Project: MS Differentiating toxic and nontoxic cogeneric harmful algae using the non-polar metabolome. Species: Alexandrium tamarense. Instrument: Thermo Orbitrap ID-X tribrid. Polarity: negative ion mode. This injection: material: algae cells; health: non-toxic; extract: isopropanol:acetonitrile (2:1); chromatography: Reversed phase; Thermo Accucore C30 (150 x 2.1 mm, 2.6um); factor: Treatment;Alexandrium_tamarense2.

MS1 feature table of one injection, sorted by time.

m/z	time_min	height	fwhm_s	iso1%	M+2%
816.540	4.59	1.6e5	4	56	-
800.589	4.60	6.5e5	5	44	17
576.499	4.60	4.1e5	4	42	-
780.599	4.60	2.3e5	4	45	-
982.527	4.60	1.2e5	6	-	-
774.573	4.61	3.4e5	5	60	17
549.490	4.61	2.6e5	9	39	-
691.624	4.61	2.4e5	15	-	-
612.476	4.61	2.3e5	4	41	42
1502.087	4.61	2.1e5	3	77	-
683.489	4.61	1.9e5	4	49	-
818.556	4.61	1.6e5	4	48	-
509.459	4.61	1.6e5	16	-	-
790.532	4.61	1.3e5	4	-	-
763.514	4.62	7.4e5	4	47	29
769.468	4.62	1.3e5	6	35	-
829.578	4.62	1.2e5	6	55	-
798.610	4.63	5.3e5	5	48	11
742.563	4.63	5.3e5	4	44	-
844.571	4.63	4.1e5	5	55	-
690.493	4.63	3.4e5	4	44	-
887.520	4.63	2.5e5	5	67	-
783.521	4.63	2.3e5	4	70	-
830.564	4.63	2.2e5	5	-	-
665.609	4.63	2.0e5	10	60	-
879.578	4.63	1.8e5	4	61	-
726.500	4.63	1.7e5	4	-	-
736.483	4.64	2.1e5	4	39	-
1132.627	4.64	1.4e5	5	74	-
823.550	4.64	1.4e5	4	-	-
824.553	4.65	6.6e5	4	43	9
727.496	4.65	5.2e5	6	44	-
842.555	4.65	3.4e5	4	48	-
901.566	4.65	1.6e5	4	-	-
902.570	4.65	1.5e5	5	-	-
483.009	4.65	1.1e5	4	-	-
703.496	4.66	6.9e5	4	37	-
759.521	4.66	5.3e5	5	57	-
1135.350	4.66	1.7e5	4	42	-
827.528	4.66	1.6e5	4	57	-
702.500	4.66	1.6e5	3	-	-
977.652	4.66	1.5e5	5	79	-
644.493	4.67	7.5e5	5	41	-
802.531	4.67	2.8e5	3	-	-
873.498	4.67	2.3e5	4	65	-
734.519	4.67	2.1e5	4	48	-
749.492	4.67	2.0e5	6	68	-
969.524	4.67	1.7e5	8	75	-
604.521	4.67	1.7e5	2	-	-
943.652	4.67	1.4e5	6	56	-
656.502	4.67	1.3e5	5	-	-
702.508	4.68	3.8e5	5	30	68
780.509	4.68	2.9e5	4	50	-
584.489	4.68	1.2e5	5	-	-
751.693	4.69	5.5e5	7	49	12
1259.747	4.69	2.9e5	4	62	26
843.672	4.69	2.5e5	9	55	-
1075.625	4.69	1.9e5	6	-	-
675.629	4.69	1.4e5	6	-	-
849.574	4.69	1.4e5	6	-	-
703.527	4.69	1.3e5	4	53	-
674.517	4.70	6.1e5	4	41	23
760.504	4.70	2.5e5	6	37	-
1311.081	4.70	1.8e5	4	78	-
743.532	4.70	1.5e5	4	55	71
1337.097	4.70	1.4e5	3	123	-
1170.003	4.70	1.3e5	3	88	-
673.614	4.70	1.3e5	3	-	-
419.032	4.70	1.3e5	17	-	-
1242.015	4.70	1.2e5	3	-	-
784.496	4.70	1.2e5	3	-	-
656.506	4.70	1.1e5	3	-	-
669.436	4.71	4.1e5	5	34	-
677.515	4.71	3.8e5	4	50	-
1214.025	4.71	3.3e5	4	85	31
951.513	4.71	3.2e5	4	51	-
173.435	4.71	2.0e5	11	-	-
497.433	4.71	2.0e5	3	-	-
603.511	4.71	1.7e5	4	-	-
818.592	4.71	1.3e5	4	-	-
806.525	4.71	1.3e5	3	-	-
1123.879	4.71	1.3e5	3	105	-
1097.879	4.72	4.7e5	3	66	24
704.547	4.72	3.0e5	4	60	-
1074.621	4.72	2.7e5	6	-	-
173.436	4.72	1.7e5	7	-	-
1110.965	4.72	1.7e5	3	73	-
673.520	4.72	1.5e5	4	-	-
1365.057	4.72	1.5e5	3	135	-
1096.882	4.72	1.4e5	3	-	-
1040.568	4.72	1.2e5	6	-	-
1168.953	4.72	1.2e5	3	-	-
566.478	4.73	3.5e5	5	50	-
937.611	4.73	2.1e5	6	86	-
754.563	4.73	2.0e5	6	-	-
755.566	4.73	1.6e5	4	-	-
871.609	4.73	1.5e5	4	-	-
646.472	4.74	2.9e5	4	38	-
959.913	4.74	1.5e5	4	-	-
563.504	4.74	1.4e5	13	-	-
829.522	4.75	2.4e5	5	42	-
1174.914	4.75	1.6e5	2	-	-
1007.612	4.76	1.9e5	8	-	-
1173.911	4.76	1.4e5	3	-	-
830.581	4.76	1.2e5	4	-	-
699.476	4.77	6.1e5	6	-	-
514.460	4.77	2.4e5	7	36	-
823.482	4.77	2.1e5	6	52	-
873.630	4.77	1.3e5	3	64	-
855.537	4.78	4.0e5	6	42	-
565.456	4.78	3.0e5	6	35	-
841.656	4.78	2.3e5	9	-	-
789.529	4.78	1.9e5	6	57	-
1240.020	4.78	1.5e5	3	-	-
654.531	4.79	4.1e5	6	52	-
1085.944	4.79	2.3e5	4	84	-
777.698	4.79	1.2e5	11	-	-
752.515	4.80	5.9e5	6	-	-
1124.660	4.80	4.3e5	5	75	22
867.545	4.80	3.3e5	6	53	-
700.479	4.80	3.0e5	5	-	-
963.626	4.80	3.0e5	5	53	28
686.477	4.80	2.9e5	4	48	48
733.672	4.80	1.8e5	5	37	-
1325.973	4.80	1.7e5	4	107	-
835.538	4.80	1.7e5	4	58	-
523.474	4.80	1.5e5	10	-	-
1249.942	4.80	1.5e5	6	92	-
1008.615	4.80	1.5e5	6	-	-
923.525	4.80	1.3e5	6	-	-
856.577	4.80	1.2e5	6	-	-
649.614	4.80	5.1e5	8	53	-
633.473	4.80	3.7e5	5	51	-
853.620	4.80	2.9e5	4	66	-
745.468	4.80	2.9e5	6	45	-
830.592	4.80	2.7e5	4	51	-
679.624	4.80	2.5e5	11	63	-
627.464	4.80	2.4e5	6	50	-
917.544	4.80	2.2e5	4	54	-
567.510	4.80	1.7e5	4	-	-
694.643	4.80	1.7e5	6	-	-
842.660	4.80	1.5e5	9	-	-
754.464	4.80	1.2e5	5	-	-
684.524	4.81	4.5e5	8	44	-
737.569	4.81	1.7e5	6	54	-
975.955	4.82	6.1e5	4	89	23
663.629	4.82	5.5e5	6	54	-
979.667	4.82	3.9e5	5	85	26
493.464	4.82	2.4e5	7	-	-
593.587	4.82	2.2e5	7	-	-
769.547	4.82	2.0e5	7	70	-
589.556	4.82	1.9e5	6	40	-
820.317	4.82	1.8e5	4	44	-
1018.950	4.82	1.4e5	3	66	-
797.521	4.82	1.3e5	4	61	-
529.427	4.82	1.2e5	3	-	-
791.652	4.83	5.2e5	6	63	20
842.555	4.83	4.7e5	5	50	27
693.640	4.83	3.0e5	6	-	-
844.571	4.83	3.0e5	4	49	-
1112.964	4.83	2.3e5	3	-	-
705.640	4.83	2.3e5	13	50	-
1001.971	4.83	2.1e5	3	-	-
1111.961	4.83	1.9e5	5	-	-
846.633	4.83	1.3e5	2	-	-
581.457	4.84	3.5e5	4	41	-
1067.647	4.84	3.1e5	4	71	26
779.547	4.84	2.5e5	4	53	-
637.461	4.84	2.3e5	5	-	-
513.457	4.84	1.9e5	4	-	-
998.514	4.84	1.4e5	4	71	-
1275.958	4.84	1.3e5	4	115	-
771.484	4.85	3.6e5	6	46	-
555.441	4.85	2.5e5	6	-	-
549.490	4.85	2.2e5	5	39	-
649.460	4.85	1.7e5	5	55	-
637.577	4.85	1.4e5	5	-	-
689.500	4.86	3.6e5	6	44	-
773.466	4.86	1.4e5	4	-	-
889.533	4.86	1.2e5	4	-	-
895.646	4.86	1.1e5	4	85	-
729.531	4.87	7.2e5	4	45	13
677.515	4.87	4.2e5	4	65	-
825.566	4.87	4.0e5	6	45	32
785.536	4.87	2.8e5	6	70	-
845.688	4.87	2.6e5	4	66	-
1301.974	4.87	2.6e5	3	50	28
971.569	4.88	1.4e5	3	70	-
248.961	4.89	2.7e5	11	-	-
829.544	4.89	2.3e5	5	55	-
949.572	4.89	1.5e5	5	75	-
355.019	4.91	1.7e5	29	-	-
192.989	4.91	1.4e5	18	-	-
1013.550	4.92	2.2e5	6	68	27
775.508	4.92	1.5e5	6	-	-
241.011	4.92	1.1e5	7	-	-
750.529	4.92	4.5e5	4	50	-
606.510	4.92	2.6e5	4	38	-
156.981	4.92	1.5e5	6	-	-
323.013	4.92	1.3e5	27	-	-
